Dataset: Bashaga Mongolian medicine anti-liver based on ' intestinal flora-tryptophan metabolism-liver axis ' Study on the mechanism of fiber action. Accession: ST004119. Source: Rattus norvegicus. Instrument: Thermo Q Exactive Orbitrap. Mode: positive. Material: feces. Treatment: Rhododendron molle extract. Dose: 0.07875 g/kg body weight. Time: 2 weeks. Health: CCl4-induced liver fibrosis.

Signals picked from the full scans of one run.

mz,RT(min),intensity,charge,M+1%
307.2631,9.21,2.1e5,-,-
100.0123,9.21,2.0e5,-,-
604.4055,9.24,1.8e6,1,34
353.2677,9.24,1.6e6,-,-
560.3793,9.24,1.2e6,-,-
397.3102,9.24,7.0e5,-,-
609.3608,9.24,6.2e5,-,-
429.3363,9.24,5.5e5,-,-
832.5263,9.24,4.2e5,-,-
447.3468,9.24,3.3e5,-,-
367.3350,9.24,2.8e5,-,-
306.2793,9.24,2.8e5,-,-
509.3241,9.24,2.8e5,-,-
524.3714,9.28,2.6e6,1,27
455.3135,9.28,2.4e6,1,31
357.2999,9.28,1.8e6,-,-
600.4318,9.28,1.5e6,-,-
450.3578,9.28,1.4e6,1,35
339.2894,9.28,1.1e6,-,-
405.2988,9.28,9.2e5,-,-
504.3058,9.28,9.1e5,-,-
437.2215,9.28,8.8e5,-,-
678.4785,9.28,8.2e5,-,-
536.3801,9.28,8.1e5,-,-
374.7266,9.28,8.1e5,-,-
123.1171,9.28,7.5e5,-,-
151.1482,9.28,6.5e5,-,-
565.3345,9.28,5.7e5,-,-
425.3049,9.28,3.0e5,-,-
199.1805,9.28,2.9e5,-,-
132.0809,9.28,2.9e5,-,-
472.3484,9.28,2.0e5,-,-
467.3128,9.31,2.5e6,1,31
135.1170,9.31,2.5e6,-,-
153.1275,9.31,2.5e6,-,-
157.1224,9.31,2.5e6,-,-
171.1381,9.31,2.5e6,-,-
191.1795,9.31,2.5e6,1,16
396.2043,9.31,2.2e6,-,-
118.0654,9.31,2.1e6,-,-
